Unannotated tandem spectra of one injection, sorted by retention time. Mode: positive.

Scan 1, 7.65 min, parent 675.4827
mz,intensity
184.0686,75
211.0653,138
220.1052,68
221.1160,999
222.1163,93
231.1378,110
235.1300,99
238.0645,140
261.1520,78
282.0985,104
285.0713,69
287.1665,108
295.0964,92
310.0729,121
322.0977,78
326.1800,69
331.2275,186
349.2371,486
351.1505,88
395.2458,86
439.3528,83
464.1935,111
477.2485,95
479.2124,71
483.0621,71
485.3015,69
557.3152,125
559.2394,75
560.1324,69
566.1862,88
574.2238,81
615.3646,107
616.7836,67
651.1345,69
659.4183,86
673.3572,122

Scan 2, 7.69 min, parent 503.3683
mz,intensity
167.1443,935
184.9727,795
194.1206,462
204.1466,763
219.0732,709
232.9648,408
241.0804,999
248.0852,784
259.0252,569
277.1390,838
292.2149,978
308.1604,892
317.1086,719
319.2006,698
321.1349,333
337.1440,806
348.2209,580
368.2846,806
389.2366,817
393.1869,387
439.2163,634
444.1071,601
459.2889,709
470.1161,709
484.2863,537
485.2672,440
500.3284,548
503.3643,644

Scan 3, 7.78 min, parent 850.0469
mz,intensity
341.2061,48
355.2170,41
413.2559,39
423.1948,43
429.3633,37
444.1398,70
461.1047,36
496.3606,36
497.2895,45
497.3406,37
501.3505,58
502.2986,35
511.0211,51
513.2348,40
515.0129,39
526.2006,54
542.1313,48
543.1753,68
547.2872,40
625.3607,47
673.6360,35
676.9950,39
704.4154,36
707.2668,41
732.5760,43
741.3772,46
799.6024,37
807.9980,999
808.1185,82
808.9990,256
815.4019,48
817.4913,36
832.4908,36
835.3729,36
845.9135,53
847.4797,43

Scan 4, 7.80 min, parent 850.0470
mz,intensity
231.1565,37
256.0276,74
272.9756,49
273.1834,36
303.1872,40
335.1763,51
344.2234,60
348.1798,53
349.8350,47
374.2480,39
386.7195,47
466.8296,46
505.3247,44
506.2563,46
513.3480,41
516.1998,56
518.7055,37
525.3108,37
550.0950,36
572.3146,44
576.7320,37
676.7466,37
686.4080,41
697.9174,51
727.2481,39
776.1841,42
787.7153,46
797.4865,38
808.0042,999
808.9956,185
809.9997,97
830.3687,61
846.4531,59
847.4045,41
847.4590,127
848.4600,55

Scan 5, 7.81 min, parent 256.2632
mz,intensity
190.9979,107
199.1010,64
238.0753,35
256.2652,999

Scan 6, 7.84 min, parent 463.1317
mz,intensity
173.1253,86
183.1189,142
207.0280,153
209.0138,126
223.0565,126
224.0708,95
225.0440,525
226.0357,228
227.0397,264
231.0023,137
245.1528,173
247.1777,195
252.1886,118
253.1816,142
266.8941,164
266.9984,118
267.1317,86
267.9934,230
269.1937,202
270.0574,146
271.1385,106
281.0492,334
283.0314,253
285.0077,239
299.0654,999
300.0611,381
301.0739,175
304.2193,102
347.1384,104
384.3268,117
388.2827,139
397.2068,129
404.9005,126
405.2536,53
406.9753,168
423.2693,230

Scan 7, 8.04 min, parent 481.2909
mz,intensity
223.0629,112
226.0872,196
253.1422,157
276.2796,135
279.1053,149
296.1970,80
299.0568,256
307.1576,71
319.2664,59
326.0161,81
355.0698,163
355.2242,999
373.2366,154
387.8088,63
405.3481,80
477.8648,51
478.2812,142
479.2789,149
481.2881,699

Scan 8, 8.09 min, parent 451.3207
mz,intensity
187.0757,335
189.1606,542
201.1616,699
206.2257,328
210.9892,564
213.8182,235
220.1340,878
225.0872,349
259.2396,307
283.1765,600
349.1604,314
366.2947,392
409.0965,549
436.3398,492
437.3482,999

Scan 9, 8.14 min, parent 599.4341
mz,intensity
179.0375,58
189.0969,56
201.1236,51
203.0361,37
239.1809,31
240.0422,30
256.8733,31
312.1417,41
319.1928,430
319.2774,39
320.1847,32
331.1321,26
333.2341,47
337.2025,999
338.2064,185
338.3961,37
338.9980,27
339.2046,30
340.2510,56
354.3017,25
355.2143,140
365.1493,39
395.0758,31
415.2488,29
421.2055,39
422.3601,26
437.2635,34
481.3262,36
486.3536,26
499.1482,40
499.3471,39
508.3676,27
524.1769,29
555.2971,25
578.9836,35
597.2340,56

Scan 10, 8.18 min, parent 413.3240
mz,intensity
179.1399,56
201.0952,72
205.0489,125
222.1424,124
278.9151,93
285.2700,63
319.2232,77
337.1410,144
355.2108,84
378.2911,79
395.3665,87
413.3240,999

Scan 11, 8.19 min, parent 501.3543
mz,intensity
181.1151,61
196.0675,89
215.1776,92
251.1799,54
273.2527,32
279.1248,85
337.2160,90
355.1840,55
362.2944,67
369.2392,70
390.8049,60
402.3405,106
405.3549,114
415.2607,70
423.3529,65
424.0132,65
441.3641,68
442.3680,60
443.3688,88
457.3224,54
460.3934,39
463.3484,132
466.2903,47
467.3768,95
474.2754,107
481.3716,203
485.4005,68
486.3934,63
499.3654,46
501.3545,999

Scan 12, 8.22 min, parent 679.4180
mz,intensity
184.0730,33
215.1269,35
226.0428,27
233.0928,35
235.0522,56
244.2362,47
249.0976,44
269.1329,67
279.0977,39
293.1366,25
307.0998,75
317.1821,32
323.1877,40
334.1588,27
335.7934,25
349.0982,34
349.3486,56
381.1566,25
401.2153,31
404.2509,32
409.1330,43
501.3673,49
519.2398,28
530.3811,32
547.1806,30
598.3673,44
620.3593,30
622.4336,34
650.3306,34
664.5658,26
671.4492,26
676.3983,38
676.4424,41
677.3929,29
677.4332,35
679.4157,999

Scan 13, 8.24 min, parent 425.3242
mz,intensity
187.1442,158
214.1628,130
216.1431,160
217.1569,214
239.1772,114
249.1722,114
270.1965,188
270.9288,138
281.1715,204
290.2566,158
295.0864,136
315.2345,164
332.2316,164
340.2411,164
367.2966,150
375.2620,222
391.2950,132
407.3655,58
423.2722,162
425.3213,999

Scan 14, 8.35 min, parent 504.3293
mz,intensity
180.1376,92
190.1199,260
208.1315,73
217.1075,89
218.1178,130
236.1328,330
247.0867,51
249.1131,202
251.1163,80
254.1347,143
256.1393,91
258.1229,146
259.8385,57
289.1769,87
330.1696,95
332.1805,365
388.2538,128
389.2475,109
390.1829,111
391.2239,137
392.2055,227
393.2198,145
400.9853,86
439.3443,60
442.4043,84
444.3134,678
445.3116,149
446.3009,70
501.3130,57
501.3553,179
502.2160,71
502.3073,209
502.3600,342
502.4721,106
502.5030,75
504.3338,999

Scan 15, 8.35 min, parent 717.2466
mz,intensity
184.0782,96
199.1123,104
205.1929,93
209.1199,111
254.1410,110
262.0742,89
263.2349,88
284.2643,102
290.9377,106
305.2172,107
307.1380,135
317.2724,103
320.1152,169
369.0697,150
374.2069,82
374.3653,112
380.3041,91
415.1954,89
424.3748,110
446.3919,112
468.1928,80
471.1572,82
505.3859,89
539.2443,115
577.5078,100
585.2239,78
599.5261,135
610.2006,95
659.2337,80
659.2869,999
660.2920,239
661.2870,276
661.7043,80
677.2985,140
684.2325,169
715.2727,114

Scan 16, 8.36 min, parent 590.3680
mz,intensity
174.1248,81
233.1190,65
235.1339,71
249.1155,85
262.1498,80
266.1880,88
280.1512,69
285.1309,71
320.1600,57
323.1382,68
361.1242,65
370.1659,60
382.1599,77
383.2436,80
405.1607,81
418.2291,138
433.2371,59
446.2125,78
470.3255,74
471.3332,61
474.2838,81
475.2649,138
478.2590,76
489.2659,154
492.2578,70
505.2571,74
530.3367,131
533.2507,999
534.2529,424
535.2505,80
550.4481,70
562.2812,80
564.2473,122
565.2759,207
578.2433,93
590.3648,472

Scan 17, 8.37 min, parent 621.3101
mz,intensity
227.0466,40
228.0472,47
271.1485,32
280.1282,29
291.1586,33
303.2295,39
317.2112,30
323.1558,45
333.2132,24
348.1800,25
360.2548,34
363.3527,32
369.1822,42
413.2696,31
433.1485,136
434.1576,30
474.2914,28
478.3242,50
484.2247,28
491.2098,26
494.2969,29
519.2336,31
532.2447,44
545.2439,29
546.2446,32
559.2324,26
561.2490,96
562.2516,68
563.2714,36
565.2507,183
567.2388,24
575.4321,39
591.2551,57
605.2767,29
619.4516,46
621.3079,999

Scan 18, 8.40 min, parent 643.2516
mz,intensity
190.0409,125
199.1454,62
205.1182,75
249.1472,105
271.0841,80
280.1964,79
296.2906,71
304.0891,67
310.1281,80
323.1307,74
324.1279,83
329.1579,81
335.2213,68
337.1067,67
372.9637,83
397.3060,85
403.9845,94
444.3245,65
463.1067,62
466.2549,57
471.3876,65
493.2248,99
496.1990,94
526.5276,75
554.4406,65
562.4518,72
563.2522,69
576.4595,97
583.2429,71
588.2196,57
594.2678,58
605.3835,65
622.2739,59
624.5723,90
640.3868,80
643.2466,999

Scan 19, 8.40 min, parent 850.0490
mz,intensity
197.1574,77
281.2138,48
315.2156,70
324.2050,56
327.0985,53
337.2811,92
342.1773,44
387.0883,39
408.1667,36
409.1608,36
425.2676,40
440.1403,47
444.1992,55
444.2336,43
479.2908,73
504.3322,44
505.2853,38
515.2648,38
521.3743,38
540.8530,64
645.2427,39
698.3771,38
717.9135,42
755.5258,41
764.3827,58
764.4604,61
798.5068,41
808.0051,999
809.0068,259
810.0049,37
811.7113,38
812.3691,38
814.4849,65
847.4937,61
848.4810,154
850.0388,42

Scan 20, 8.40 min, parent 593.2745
mz,intensity
183.0615,53
197.9494,58
244.1381,53
262.1603,101
263.1474,129
281.1512,93
300.1054,60
313.1151,73
315.2366,60
337.2235,76
341.2060,67
345.2661,92
355.2568,53
386.3162,64
402.2306,83
418.2222,227
418.2867,50
425.3786,71
443.3515,67
451.3173,49
461.2900,63
470.3192,52
474.2744,102
503.3368,53
530.3597,194
531.3495,287
533.2511,325
535.2567,55
554.4755,72
557.3160,93
565.2588,50
590.3716,365
591.2521,84
591.3734,156
591.4187,62
593.2807,999

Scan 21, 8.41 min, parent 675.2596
mz,intensity
179.0061,188
179.0330,184
207.0639,507
223.0625,281
228.0373,184
235.0588,511
235.0954,190
245.0773,532
247.0875,184
255.1743,188
269.0779,933
271.1020,245
275.0947,237
281.0784,465
283.0950,999
284.0078,186
284.0998,492
289.1067,386
297.1096,817
304.1475,182
307.0953,190
308.1090,182
322.1147,180
325.1784,188
333.1106,325
339.1215,549
349.1480,327
379.1614,547
383.2550,179
415.0782,311
499.1508,184
504.2776,205
553.1780,194
589.2601,469
617.3820,266
672.6514,186

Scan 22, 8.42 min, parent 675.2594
mz,intensity
179.0321,615
193.0129,115
207.0664,176
208.0678,205
221.0492,117
223.0638,271
224.0671,161
235.0598,351
243.0689,298
244.0745,138
245.0772,367
257.0777,389
261.1482,115
269.0815,609
275.0910,185
283.0972,999
284.0981,200
289.1073,432
297.1132,393
301.1147,133
309.1151,141
315.1194,115
321.1140,148
333.1276,118
337.1381,172
339.1251,149
347.1258,188
347.1611,149
349.1380,379
361.1430,164
379.1654,374
387.1561,198
393.1666,183
470.3641,119
499.1332,194
603.1927,130

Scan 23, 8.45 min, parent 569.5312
mz,intensity
170.9928,95
195.1012,76
198.0730,71
198.1098,206
207.1378,90
211.0447,70
235.1252,89
255.1308,85
256.0851,79
263.1642,82
271.0167,86
282.1456,119
290.2097,119
295.2059,114
313.2001,204
313.2906,119
314.2057,82
315.2344,68
317.2381,76
318.2515,67
331.1963,128
331.2185,215
347.1967,114
387.2593,70
443.3119,115
449.3045,90
507.3417,70
513.1935,95
515.2146,76
551.5515,122
552.5361,82
553.5159,73
554.5184,77
566.4957,71
567.4022,109
569.5370,999

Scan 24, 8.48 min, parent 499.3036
mz,intensity
174.1300,32
211.0677,42
219.2186,31
223.0921,31
235.0879,37
251.1143,21
259.1978,22
285.1832,29
300.2323,25
307.2578,47
335.2221,121
339.2753,31
364.3175,28
373.2467,31
387.2537,26
395.2243,48
411.3261,28
423.3333,64
424.3315,49
439.3543,31
441.3003,26
441.3486,33
482.1098,26
483.3523,66
484.2783,39
496.4851,35
499.3038,999

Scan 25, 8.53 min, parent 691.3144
mz,intensity
227.1765,55
231.0654,41
236.2330,41
239.2351,49
241.1988,65
277.1033,67
281.0815,76
284.0951,54
294.2755,41
309.1348,45
310.1376,47
314.2659,57
327.1461,56
347.2531,46
353.1419,106
371.2091,50
377.1945,66
409.2694,58
424.0000,40
495.1155,70
502.1100,50
503.2376,60
514.4532,64
519.2438,50
538.7508,39
545.2245,68
566.2518,56
572.4034,98
583.3427,43
590.4990,54
614.2719,78
633.3522,50
688.5020,75
689.3918,60
689.4354,53
691.3204,999

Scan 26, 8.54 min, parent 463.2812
mz,intensity
177.0632,64
197.0925,48
216.1180,53
242.2782,51
247.0424,74
283.1707,72
284.3015,92
352.1779,57
353.3164,79
354.9142,31
355.2225,167
355.2605,73
355.3463,57
356.2329,82
360.3286,72
373.2239,117
393.2573,86
408.2802,62
416.3895,49
431.2637,46
461.3203,70
463.2780,999

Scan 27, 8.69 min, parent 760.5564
mz,intensity
178.1017,248
225.2226,250
233.1838,226
245.2224,238
247.0702,218
254.2493,254
257.2298,278
262.2504,316
272.2567,541
273.2238,182
274.2502,471
275.2341,649
276.2396,186
278.2442,328
290.2468,999
291.2344,220
292.2585,398
308.2675,422
313.1019,180
328.2992,204
337.3017,172
343.3138,180
348.2852,180
366.1981,178
436.3430,304
470.3096,190
481.3459,184
496.3665,220
503.3430,178
546.4814,364
562.5297,202
580.4971,266
597.4766,222
619.6422,186
725.5163,248
757.4251,260

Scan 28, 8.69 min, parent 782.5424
mz,intensity
184.0733,999
191.1609,130
198.0768,119
201.0391,474
203.0518,375
221.0478,133
245.1257,126
259.0763,129
295.1173,190
313.1248,276
316.1595,110
320.2532,324
349.1883,117
375.0663,112
375.1198,105
390.2950,336
391.3022,125
404.3136,219
421.3095,123
498.3181,201
549.4902,134
554.3282,222
567.3650,143
569.3399,101
575.5031,106
579.4057,113
582.3580,251
583.3567,352
612.3666,281
613.3782,101
711.0226,108
752.6008,101
764.5375,142
765.5291,129
780.4794,119
782.5403,982

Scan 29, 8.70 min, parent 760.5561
mz,intensity
175.1056,162
204.1907,151
219.2068,165
233.2291,199
246.2217,211
257.2247,999
260.2378,242
261.2212,361
262.2526,170
264.2335,177
272.2604,893
273.2233,301
273.2608,291
274.2318,471
274.2521,449
275.2343,169
275.2598,362
276.2525,148
278.2470,449
290.2475,965
291.2554,416
292.2449,340
293.2678,169
308.2611,309
326.2705,250
350.2993,231
374.3130,148
380.3182,215
436.3447,500
437.3459,242
528.4863,170
546.4872,365
547.4882,258
562.4738,154
580.4808,148
758.4093,152

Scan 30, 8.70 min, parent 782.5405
mz,intensity
184.0726,478
185.0430,114
201.0364,409
202.0419,121
217.1009,95
223.0649,93
254.1732,109
297.0473,87
306.1418,93
307.0951,87
312.1166,167
313.1242,192
319.2675,93
320.2554,415
321.2556,110
350.1957,121
386.3036,105
390.2970,345
404.3145,184
420.3044,132
423.3087,89
450.3130,115
539.2878,87
568.3441,119
582.3626,311
583.3712,236
594.3573,119
612.3703,263
613.3740,259
709.4872,98
713.5047,155
748.5466,107
764.5281,146
765.5223,145
780.5352,89
782.5333,999

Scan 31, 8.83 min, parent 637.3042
mz,intensity
177.0862,59
233.1495,49
241.2061,63
250.1383,92
262.2540,71
276.1569,58
288.1550,71
312.0910,54
324.3115,73
331.2112,58
336.1871,72
337.0237,180
363.1746,77
376.1401,51
391.0717,63
393.0868,404
394.0950,106
400.1788,74
411.1022,50
449.1602,125
449.2053,57
450.2373,57
451.3050,54
454.4245,51
504.3868,61
517.3925,52
525.1792,51
535.3315,66
561.2526,56
577.3693,48
581.2353,78
591.3551,63
605.1404,54
606.2766,63
634.4939,104
637.3021,999

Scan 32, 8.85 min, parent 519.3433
mz,intensity
216.0999,33
217.1002,27
219.1726,24
233.1899,23
234.1484,20
240.1060,27
267.2291,21
296.3340,27
320.1996,24
323.2725,26
341.2917,23
360.7750,22
401.2361,24
443.1853,36
452.3832,20
459.3205,922
460.1136,23
460.3294,174
461.3311,123
477.3365,38
478.3370,36
485.3016,38
504.3282,28
519.3453,999

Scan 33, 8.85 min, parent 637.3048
mz,intensity
175.0270,139
219.1790,113
255.1351,196
267.0551,120
275.2695,82
279.1709,128
293.1571,96
300.1654,92
333.2075,75
337.0172,74
339.1628,131
353.3108,102
355.1344,78
364.1690,118
393.0823,169
449.1765,79
451.1486,81
460.3159,102
469.1186,88
470.1208,74
515.2978,74
516.3907,82
519.2234,86
519.3340,198
519.3976,81
522.3553,144
536.3810,81
546.4355,152
575.2651,159
576.3403,74
577.2705,107
581.2465,457
595.4229,75
635.2992,148
635.4391,86
637.3063,999

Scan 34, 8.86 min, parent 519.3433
mz,intensity
185.0967,28
191.1752,34
199.1490,28
270.1514,27
275.2690,26
309.2025,29
372.9417,27
385.2998,20
392.3483,16
421.2585,36
429.3105,28
457.3149,23
459.3252,759
459.4075,23
460.3278,205
460.3835,22
460.9972,17
461.3297,68
463.3649,21
465.4038,16
477.3168,27
478.3443,22
517.3821,24
519.3473,999

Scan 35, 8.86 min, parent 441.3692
mz,intensity
185.1286,421
186.1435,863
210.0703,999
215.1699,464
217.1600,493
231.2195,457
236.1938,664
245.2277,435
259.1218,435
272.0620,186
273.2182,685
278.2211,692
283.2592,200
298.2632,400
301.2266,457
303.9889,414
327.2942,450
330.2452,392
363.3016,671
378.3653,407
379.3863,200
380.3928,671
384.3295,464
391.3308,471
392.2921,578
393.3035,285
408.2861,392
410.3839,378
423.3627,364
424.3592,906
425.3357,314
427.3667,757

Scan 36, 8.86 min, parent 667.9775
mz,intensity
181.0840,174
213.1153,156
241.1017,202
241.1650,152
281.1627,133
291.1918,162
291.2132,142
312.9363,146
328.1453,196
329.1786,225
339.2871,140
371.2394,138
385.2713,129
390.2677,164
412.9718,176
414.2404,162
422.3002,142
445.7736,133
447.2980,301
461.1948,192
461.2970,194
474.7629,148
483.3365,210
500.3268,184
503.0247,146
505.3397,503
506.3312,226
515.5128,142
519.3347,269
523.3827,150
552.4288,135
563.3747,281
622.4376,235
625.3126,212
665.2976,999
666.2975,445

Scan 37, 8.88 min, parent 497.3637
mz,intensity
191.1752,120
209.1163,113
216.0014,140
234.1139,99
241.0844,62
241.1651,92
249.1134,82
260.2439,97
266.1962,144
267.1389,128
281.2225,114
339.3262,114
341.0806,83
353.2859,234
365.2593,121
368.2373,206
377.9039,113
389.8028,87
394.3766,90
404.3523,99
423.3666,104
425.3299,82
437.3492,999
437.4259,149
438.3509,265
456.3569,82
481.3706,142
495.3686,50

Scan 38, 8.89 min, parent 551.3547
mz,intensity
173.1278,60
180.1200,86
181.0634,79
185.0779,242
190.1243,30
198.0999,52
209.9761,60
220.1693,79
224.1277,30
229.1499,77
235.1151,73
250.0898,94
251.1341,81
256.2009,63
269.0431,63
278.1357,32
289.0930,87
293.2061,43
298.1726,49
303.0162,44
309.0981,70
319.1881,95
359.2997,53
423.3240,66
439.2273,330
440.2293,147
445.2116,41
480.5060,45
491.3354,166
492.3396,43
511.3366,47
529.8700,63
545.9883,55
549.3515,61
551.3484,999

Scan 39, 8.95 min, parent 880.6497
mz,intensity
215.1397,22
262.2450,33
317.2521,27
424.8235,23
434.1495,20
441.3721,369
442.3728,88
443.3191,28
443.3789,22
445.3952,23
449.3777,25
451.3175,999
452.3193,166
453.3208,46
469.3282,121
492.3673,21
568.3672,29
581.8473,20
633.1545,24
709.4625,22
825.5380,23
876.6326,20
878.4965,31

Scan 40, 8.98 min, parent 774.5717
mz,intensity
184.0810,190
193.0469,163
215.1754,168
231.2072,182
233.1919,201
243.2229,180
245.2227,241
257.2269,399
265.2353,168
273.2197,568
274.2532,260
275.2494,482
278.2441,254
286.2754,999
287.2758,455
290.2485,417
291.2305,429
292.2640,407
308.2565,303
309.2664,228
311.1459,204
350.3070,198
376.3170,161
382.3328,313
406.3393,259
450.3593,595
451.3531,223
460.3846,166
519.4964,211
543.1470,160
546.4824,171
560.5001,209
576.5010,239
718.3628,180
732.4685,158
772.5114,168

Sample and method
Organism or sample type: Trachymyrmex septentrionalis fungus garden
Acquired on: maXis
Sample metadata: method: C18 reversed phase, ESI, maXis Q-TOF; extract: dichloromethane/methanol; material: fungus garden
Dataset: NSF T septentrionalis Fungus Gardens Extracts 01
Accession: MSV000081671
